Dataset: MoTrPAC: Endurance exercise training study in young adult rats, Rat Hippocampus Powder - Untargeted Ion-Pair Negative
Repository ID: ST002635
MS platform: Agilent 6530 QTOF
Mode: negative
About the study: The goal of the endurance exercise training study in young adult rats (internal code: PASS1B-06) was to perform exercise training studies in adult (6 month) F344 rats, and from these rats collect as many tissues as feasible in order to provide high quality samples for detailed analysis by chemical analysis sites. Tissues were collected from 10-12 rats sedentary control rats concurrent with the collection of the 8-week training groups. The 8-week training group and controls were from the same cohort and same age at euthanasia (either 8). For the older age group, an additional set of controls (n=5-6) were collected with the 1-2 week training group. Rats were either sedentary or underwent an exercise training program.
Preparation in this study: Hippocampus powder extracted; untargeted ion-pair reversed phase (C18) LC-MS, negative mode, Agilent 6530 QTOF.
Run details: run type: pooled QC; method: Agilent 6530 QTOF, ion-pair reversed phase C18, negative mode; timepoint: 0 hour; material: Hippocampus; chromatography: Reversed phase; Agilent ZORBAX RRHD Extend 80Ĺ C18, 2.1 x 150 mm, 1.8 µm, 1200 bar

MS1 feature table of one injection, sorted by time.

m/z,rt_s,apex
595.027,804,1.4e3
895.048,804,1.3e3
561.027,804,1.3e3
728.035,804,1.2e3
756.046,804,1.1e3
814.031,804,8.7e2
879.045,805,1.7e3
907.053,805,1.7e3
629.034,805,1.6e3
820.046,805,1.5e3
929.059,805,1.5e3
684.043,805,1.3e3
949.057,805,1.2e3
599.026,805,1.2e3
636.013,805,1.1e3
738.046,805,1.1e3
402.297,805,1.1e3
959.078,805,1.1e3
967.050,805,9.9e2
569.028,805,8.8e2
783.057,806,2.2e3
685.043,806,1.6e3
837.050,806,1.6e3
897.055,806,1.5e3
631.031,806,1.5e3
681.024,806,1.3e3
834.045,806,1.2e3
907.068,806,1.2e3
935.065,806,1.2e3
822.055,806,1.1e3
961.072,806,1.1e3
802.064,806,1.0e3
316.921,807,2.3e3
761.035,807,2.1e3
735.046,807,2.0e3
514.286,807,1.8e3
691.038,807,1.7e3
458.238,807,1.6e3
685.030,807,1.6e3
690.039,807,1.4e3
694.046,807,1.4e3
607.032,807,1.4e3
583.022,807,1.3e3
915.054,807,1.3e3
832.050,807,1.1e3
696.033,807,1.1e3
954.050,807,9.2e2
555.353,808,2.4e3
825.050,808,2.2e3
853.050,808,2.1e3
813.047,808,1.9e3
847.044,808,1.8e3
735.032,808,1.8e3
719.044,808,1.7e3
899.059,808,1.4e3
836.060,808,1.2e3
605.023,808,1.2e3
716.053,808,1.2e3
816.063,808,1.2e3
656.055,808,1.0e3
864.039,808,9.4e2
985.005,808,9.3e2
888.054,808,9.2e2
486.876,809,2.1e3
855.055,809,2.1e3
587.012,809,1.7e3
828.039,809,1.7e3
615.038,809,1.3e3
662.025,809,1.3e3
945.053,809,1.3e3
955.051,809,1.1e3
963.075,809,9.0e2
759.047,810,2.3e3
667.034,810,2.2e3
701.041,810,2.0e3
843.047,810,1.9e3
871.057,810,1.8e3
913.065,810,1.7e3
891.057,810,1.7e3
651.034,810,1.6e3
875.054,810,1.6e3
782.057,810,1.4e3
909.054,810,1.3e3
850.045,810,9.3e2
870.055,810,9.1e2
999.077,810,8.9e2
715.041,811,2.4e3
767.041,811,2.1e3
677.041,811,2.0e3
797.052,811,2.0e3
723.040,811,2.0e3
859.059,811,1.8e3
847.053,811,1.8e3
833.056,811,1.7e3
861.047,811,1.7e3
720.033,811,1.4e3
945.071,811,1.3e3
597.038,811,1.2e3
668.024,811,1.1e3
666.034,811,1.1e3
644.044,811,1.0e3
863.058,812,2.3e3
811.046,812,2.2e3
849.056,812,2.1e3
831.059,812,2.1e3
633.034,812,2.1e3
699.040,812,1.8e3
861.060,812,1.8e3
837.041,812,1.7e3
794.056,812,1.6e3
647.037,812,1.5e3
682.025,812,1.4e3
639.026,812,1.4e3
670.032,812,1.3e3
700.027,812,1.3e3
649.034,812,1.3e3
591.022,812,1.2e3
933.066,812,1.0e3
745.038,813,2.6e3
779.045,813,2.4e3
741.042,813,2.3e3
785.047,813,2.2e3
835.056,813,2.2e3
747.041,813,2.2e3
683.034,813,2.0e3
801.048,813,2.0e3
737.049,813,2.0e3
805.044,813,1.9e3
649.023,813,1.9e3
695.034,813,1.9e3
865.052,813,1.8e3
687.031,813,1.8e3
551.032,813,1.7e3
881.056,813,1.7e3
887.062,813,1.7e3
619.024,813,1.6e3
724.049,813,1.5e3
911.058,813,1.4e3
706.033,813,1.4e3
758.056,813,1.4e3
694.036,813,1.3e3
555.019,813,1.2e3
585.015,813,1.2e3
587.021,813,1.1e3
939.070,813,1.1e3
624.032,813,9.8e2
616.022,813,9.3e2
787.047,814,3.1e3
815.046,814,2.1e3
749.049,814,2.1e3
817.051,814,2.0e3
719.031,814,2.0e3
663.035,814,1.9e3
731.041,814,1.9e3
901.066,814,1.8e3
883.062,814,1.6e3
627.036,814,1.6e3
796.053,814,1.4e3
798.043,814,1.3e3
921.054,814,1.2e3
617.029,814,1.2e3
638.011,814,9.3e2
532.112,815,2.4e3
510.130,815,2.4e3
821.048,815,2.3e3
809.044,815,2.3e3
777.040,815,2.2e3
702.061,815,2.2e3
765.043,815,2.2e3
751.036,815,2.1e3
1041.047,815,1.4e3
931.062,815,1.4e3
768.052,815,1.4e3
601.022,815,1.4e3
856.065,815,1.3e3
937.062,815,1.2e3
734.049,815,1.1e3
692.044,815,1.1e3
646.032,815,1.0e3
892.069,815,1.0e3
579.021,815,9.5e2
761.045,816,2.5e3
705.033,816,2.4e3
803.050,816,2.3e3
769.044,816,2.2e3
737.037,816,2.1e3
829.053,816,2.1e3
729.043,816,2.1e3
839.053,816,1.9e3
867.055,816,1.9e3
721.038,816,1.9e3
851.045,816,1.9e3
790.053,816,1.8e3
617.087,816,1.7e3
661.039,816,1.7e3
786.060,816,1.4e3
760.041,816,1.4e3
764.051,816,1.3e3
704.051,816,1.3e3
660.041,816,1.2e3
100.934,816,1.1e3
666.046,816,9.7e2
918.071,816,9.6e2
567.014,816,9.0e2
791.043,817,2.4e3
725.038,817,2.3e3
827.049,817,2.2e3
799.050,817,2.1e3
843.052,817,1.9e3
726.038,817,1.7e3
665.032,817,1.7e3
699.025,817,1.7e3
657.035,817,1.6e3
327.196,817,1.6e3
903.053,817,1.5e3
728.033,817,1.4e3
947.069,817,1.4e3
913.084,817,1.3e3
698.044,817,1.3e3
754.058,817,1.3e3
898.067,817,1.2e3
611.030,817,1.1e3
448.173,818,2.9e3
763.032,818,2.6e3
755.041,818,2.3e3
773.045,818,2.3e3
743.040,818,2.2e3
783.044,818,2.2e3
857.058,818,2.0e3
707.038,818,1.9e3
469.027,818,1.8e3
833.044,818,1.7e3
885.058,818,1.7e3
615.019,818,1.5e3
112.986,818,1.5e3
889.058,818,1.5e3
655.020,818,1.4e3
746.045,818,1.3e3
676.035,818,1.3e3
750.041,818,1.1e3
954.048,818,1.0e3
701.030,819,2.1e3
781.047,819,1.9e3
869.057,819,1.9e3
619.019,819,1.9e3
669.023,819,1.7e3
873.052,819,1.7e3
865.066,819,1.7e3
720.051,819,1.6e3
832.050,819,1.4e3
780.049,819,1.3e3
790.045,819,1.3e3
630.029,819,1.1e3
823.050,820,2.7e3
711.033,820,2.0e3
853.057,820,2.0e3
739.038,820,2.0e3
625.021,820,1.5e3
752.044,820,1.3e3
730.049,820,1.2e3
587.015,820,1.1e3
668.039,820,9.0e2
577.017,820,8.8e2
715.031,821,2.4e3
771.044,821,2.4e3
819.048,821,2.1e3
753.046,821,2.1e3
793.048,821,1.9e3
807.040,821,1.9e3
687.022,821,1.8e3
887.056,821,1.8e3
748.045,821,1.7e3
671.022,821,1.6e3
909.069,821,1.6e3
834.060,821,1.6e3
877.057,821,1.5e3
846.053,821,1.4e3
818.062,821,1.4e3
627.021,821,1.3e3
722.050,821,1.3e3
702.049,821,1.2e3
894.069,821,1.2e3
880.067,821,1.2e3
593.020,821,1.1e3
941.053,821,8.9e2
1062.022,822,3.0e3
362.158,822,2.5e3
757.043,822,2.4e3
359.184,822,2.1e3
731.029,822,1.9e3
277.181,822,1.9e3
679.041,822,1.7e3
861.052,822,1.6e3
738.046,822,1.6e3
631.021,822,1.6e3
651.020,822,1.5e3
862.072,822,1.5e3
766.057,822,1.4e3
822.051,822,1.4e3
866.064,822,1.3e3
444.161,822,1.1e3
906.077,822,1.1e3
897.105,822,9.3e2
800.051,823,1.7e3
860.061,823,1.6e3
839.045,823,1.5e3
838.061,823,1.4e3
806.054,823,1.4e3
724.046,823,1.3e3
629.031,823,1.3e3
891.052,823,1.3e3
115.921,823,1.2e3
915.076,823,1.1e3
696.039,823,1.1e3
664.027,823,1.1e3
609.021,823,1.0e3
955.065,823,9.7e2
797.042,824,2.1e3
858.058,824,1.7e3
804.052,824,1.7e3
792.050,824,1.5e3
893.061,824,1.5e3
1123.003,824,1.5e3
661.026,824,1.5e3
742.044,824,1.4e3
810.053,824,1.3e3
884.070,824,1.3e3
848.054,824,1.3e3
757.527,825,2.5e3
737.040,825,2.4e3
845.047,825,1.9e3
841.052,825,1.7e3
803.044,825,1.7e3
828.059,825,1.4e3
684.045,825,1.4e3
651.027,825,1.3e3
901.069,825,1.3e3
934.076,825,9.1e2
141.017,826,3.9e3
838.543,826,3.9e3
733.036,826,2.3e3
826.046,826,1.9e3
749.042,826,1.9e3
849.063,826,1.7e3
812.052,826,1.6e3
762.049,826,1.5e3
782.481,826,1.5e3
647.026,826,1.5e3
143.993,826,1.4e3
804.529,826,1.3e3
891.070,826,1.3e3
740.040,826,1.3e3
744.055,826,1.3e3
567.392,826,1.2e3
706.051,826,1.1e3
623.021,826,1.1e3
925.648,826,1.0e3
924.071,826,9.8e2
688.042,826,9.0e2
621.362,827,3.6e3
525.342,827,2.7e3
775.041,827,2.4e3
878.067,827,1.6e3
854.062,827,1.5e3
863.064,827,1.5e3
904.072,827,1.2e3
736.049,827,1.2e3
882.076,827,1.1e3
909.053,827,1.1e3
720.039,827,1.1e3
757.034,828,1.9e3
517.312,828,1.7e3
772.057,828,1.7e3
709.030,828,1.7e3
820.059,828,1.7e3
796.496,828,1.6e3
797.052,828,1.6e3
721.032,828,1.6e3
837.062,828,1.5e3
835.568,828,1.3e3
726.042,828,1.2e3
895.057,828,1.2e3
780.047,828,1.1e3
932.062,828,9.6e2
571.852,829,2.6e3
231.943,829,1.9e3
729.027,829,1.9e3
774.053,829,1.6e3
782.058,829,1.5e3
659.024,829,1.4e3
685.019,829,1.4e3
830.059,829,1.3e3
834.053,829,1.3e3
819.067,829,1.2e3
714.030,829,1.0e3
936.059,829,9.5e2
918.068,829,9.1e2
401.898,830,2.3e3
808.049,830,1.5e3
715.039,830,1.5e3
